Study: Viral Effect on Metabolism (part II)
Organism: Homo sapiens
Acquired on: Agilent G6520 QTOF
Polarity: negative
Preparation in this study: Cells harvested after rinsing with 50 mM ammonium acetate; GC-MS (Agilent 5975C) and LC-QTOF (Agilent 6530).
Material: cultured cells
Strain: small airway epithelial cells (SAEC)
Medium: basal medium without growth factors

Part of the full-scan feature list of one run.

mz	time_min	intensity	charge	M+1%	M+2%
837.475	10.68	2.3e3	1	57	-
865.466	10.68	2.0e3	1	70	48
508.063	10.68	1.8e3	-	-	-
647.347	10.68	1.6e3	-	-	-
322.082	10.68	1.5e3	-	-	-
730.390	10.68	1.2e3	-	-	-
253.218	10.68	1.1e3	-	-	-
733.413	10.68	1.1e3	-	-	-
820.110	10.68	1.0e3	-	-	-
646.354	10.68	1.0e3	-	-	-
561.128	10.68	1.0e3	-	-	-
689.081	10.68	1.0e3	-	-	-
769.043	10.68	9.9e2	-	-	-
592.990	10.69	2.3e3	-	-	-
635.005	10.69	2.1e3	-	-	-
516.062	10.69	2.0e3	-	-	-
690.390	10.69	1.9e3	-	-	-
674.359	10.69	1.6e3	-	-	-
313.079	10.69	1.6e3	-	-	-
693.048	10.69	1.4e3	-	-	-
718.393	10.69	1.4e3	-	-	-
964.994	10.69	1.4e3	-	-	-
399.029	10.69	1.3e3	-	-	-
943.015	10.69	1.3e3	-	-	-
835.070	10.69	1.3e3	-	-	-
754.064	10.69	1.2e3	-	-	-
277.087	10.69	1.2e3	-	-	-
683.066	10.69	1.1e3	-	-	-
617.299	10.69	1.1e3	-	-	-
662.355	10.69	1.1e3	-	-	-
553.003	10.71	3.0e3	1	36	-
177.036	10.71	2.9e3	-	-	-
547.211	10.71	2.7e3	-	-	-
569.032	10.71	2.6e3	-	-	-
682.930	10.71	2.6e3	-	-	-
704.371	10.71	2.5e3	-	-	-
590.252	10.71	2.3e3	-	-	-
731.408	10.71	2.0e3	-	-	-
663.379	10.71	1.7e3	-	-	-
469.027	10.71	1.3e3	-	-	-
616.957	10.71	1.2e3	-	-	-
957.970	10.71	1.2e3	-	-	-
660.949	10.73	2.8e3	-	-	-
518.185	10.73	2.1e3	-	-	-
314.022	10.73	1.7e3	-	-	-
421.010	10.73	1.4e3	-	-	-
676.921	10.73	1.2e3	-	-	-
289.073	10.74	2.3e3	-	-	-
527.148	10.74	2.1e3	-	-	-
578.030	10.74	1.5e3	-	-	-
788.898	10.74	1.3e3	-	-	-
658.967	10.74	1.3e3	-	-	-
211.058	10.74	1.2e3	-	-	-
528.960	10.74	1.2e3	-	-	-
281.245	10.74	1.1e3	-	-	-
594.957	10.74	1.1e3	-	-	-
473.002	10.74	9.9e2	-	-	-
538.043	10.76	2.1e3	-	-	-
722.925	10.76	1.4e3	-	-	-
292.042	10.76	1.3e3	-	-	-
598.952	10.76	1.1e3	-	-	-
644.008	10.78	1.6e3	-	-	-
272.012	10.78	1.6e3	-	-	-
472.003	10.78	1.5e3	-	-	-
754.433	10.78	1.1e3	1	70	-
374.042	10.78	1.1e3	-	-	-
151.022	10.78	1.1e3	-	-	-
464.990	10.78	1.1e3	-	-	-
275.053	10.79	1.7e3	-	-	-
526.971	10.79	1.1e3	-	-	-
233.044	10.81	2.6e3	-	-	-
516.949	10.81	2.6e3	-	-	-
247.983	10.81	1.9e3	-	-	-
143.021	10.81	1.7e3	-	-	-
580.347	10.81	1.6e3	-	-	-
337.983	10.81	1.5e3	-	-	-
498.899	10.81	1.3e3	-	-	-
407.018	10.81	1.3e3	-	-	-
371.074	10.81	1.3e3	-	-	-
353.944	10.81	1.2e3	-	-	-
728.417	10.81	9.9e2	-	-	-
362.978	10.81	9.6e2	-	-	-
427.014	10.83	2.3e3	-	-	-
540.911	10.83	1.5e3	-	-	-
563.321	10.83	1.4e3	-	-	-
419.986	10.83	1.1e3	-	-	-
492.899	10.83	1.1e3	-	-	-
512.981	10.83	9.7e2	-	-	-
295.972	10.84	2.4e3	-	-	-
482.872	10.84	1.7e3	-	-	-
177.986	10.84	1.3e3	-	-	-
279.059	10.84	1.2e3	-	-	-
569.031	10.84	1.2e3	-	-	-
254.962	10.84	1.1e3	-	-	-
271.948	10.84	9.8e2	-	-	-
190.009	10.86	3.1e3	-	-	-
99.006	10.86	2.9e3	-	-	-
195.085	10.86	2.7e3	-	-	-
467.909	10.86	1.9e3	-	-	-
271.083	10.86	1.4e3	-	-	-
304.935	10.86	1.4e3	-	-	-
189.941	10.86	1.2e3	-	-	-
337.041	10.86	1.2e3	-	-	-
354.014	10.86	1.1e3	-	-	-
246.002	10.86	1.1e3	-	-	-
156.987	10.86	1.0e3	-	-	-
411.987	10.86	1.0e3	-	-	-
706.995	10.86	9.9e2	-	-	-
315.041	10.86	9.9e2	-	-	-
516.854	10.86	9.7e2	-	-	-
280.975	10.88	2.8e3	-	-	-
492.988	10.88	2.7e3	-	-	-
361.946	10.88	2.7e3	-	-	-
350.871	10.88	1.8e3	-	-	-
218.986	10.88	1.6e3	-	-	-
339.043	10.88	1.6e3	-	-	-
301.050	10.88	1.5e3	-	-	-
178.057	10.88	1.4e3	-	-	-
382.987	10.88	1.4e3	-	-	-
277.027	10.88	1.0e3	-	-	-
287.976	10.88	1.0e3	-	-	-
384.952	10.88	1.0e3	-	-	-
401.937	10.89	2.0e3	-	-	-
362.967	10.89	1.5e3	-	-	-
347.885	10.89	1.5e3	-	-	-
556.939	10.89	1.3e3	-	-	-
534.813	10.89	1.1e3	-	-	-
127.003	10.89	9.7e2	-	-	-
222.931	10.91	1.8e3	-	-	-
556.793	10.91	1.4e3	-	-	-
646.781	10.91	1.1e3	-	-	-
480.970	10.91	1.1e3	-	-	-
300.987	10.91	1.0e3	-	-	-
329.983	10.93	2.1e3	-	-	-
718.760	10.93	1.7e3	-	-	-
262.948	10.93	1.6e3	-	-	-
354.857	10.93	1.4e3	-	-	-
365.265	10.93	1.2e3	-	-	-
432.871	10.93	1.1e3	-	-	-
562.800	10.94	1.9e3	-	-	-
242.947	10.94	1.7e3	-	-	-
392.863	10.94	1.4e3	-	-	-
238.958	10.94	1.3e3	-	-	-
466.957	10.94	1.3e3	-	-	-
450.830	10.94	1.2e3	-	-	-
340.989	10.94	1.2e3	-	-	-
434.856	10.96	2.4e3	-	-	-
930.688	10.96	2.1e3	-	-	-
540.819	10.96	2.0e3	-	-	-
262.944	10.96	1.7e3	-	-	-
328.894	10.96	1.6e3	-	-	-
368.899	10.96	1.5e3	-	-	-
628.777	10.96	1.4e3	-	-	-
419.044	10.96	1.2e3	-	-	-
540.905	10.96	1.1e3	-	-	-
281.248	10.96	1.1e3	-	-	-
380.985	10.96	1.1e3	-	-	-
367.883	10.96	1.1e3	-	-	-
408.910	10.96	1.1e3	-	-	-
418.084	10.96	1.0e3	-	-	-
276.944	10.96	1.0e3	-	-	-
522.804	10.96	9.9e2	-	-	-
458.907	10.98	2.7e3	-	-	-
310.876	10.98	2.6e3	-	-	-
352.861	10.98	2.6e3	-	-	-
474.940	10.98	2.6e3	-	-	-
456.835	10.98	2.6e3	-	-	-
249.035	10.98	1.4e3	-	-	-
840.703	10.98	1.4e3	-	-	-
466.951	10.98	1.2e3	-	-	-
253.077	10.98	1.1e3	-	-	-
498.827	10.98	1.0e3	-	-	-
428.849	10.98	1.0e3	-	-	-
824.724	10.99	3.4e3	-	-	-
416.894	10.99	2.7e3	-	-	-
416.840	10.99	2.2e3	-	-	-
254.957	10.99	1.6e3	-	-	-
444.971	10.99	1.3e3	-	-	-
458.827	10.99	1.2e3	-	-	-
277.020	10.99	1.2e3	-	-	-
864.715	10.99	1.1e3	-	-	-
164.978	11.01	3.6e3	-	-	-
156.955	11.01	2.8e3	-	-	-
546.824	11.01	2.2e3	-	-	-
350.868	11.03	2.2e3	-	-	-
127.001	11.03	1.2e3	-	-	-
758.755	11.03	1.0e3	-	-	-
233.046	11.04	3.2e3	-	-	-
258.985	11.04	2.0e3	-	-	-
286.903	11.04	1.7e3	-	-	-
255.026	11.04	1.6e3	-	-	-
353.943	11.04	1.1e3	-	-	-
652.792	11.06	1.2e3	-	-	-
594.962	11.06	1.0e3	-	-	-
162.961	11.08	1.5e3	-	-	-
668.764	11.08	1.1e3	-	-	-
479.006	11.09	1.6e3	-	-	-
706.994	11.09	9.8e2	-	-	-
430.973	11.11	1.1e3	-	-	-
225.079	11.11	1.1e3	-	-	-
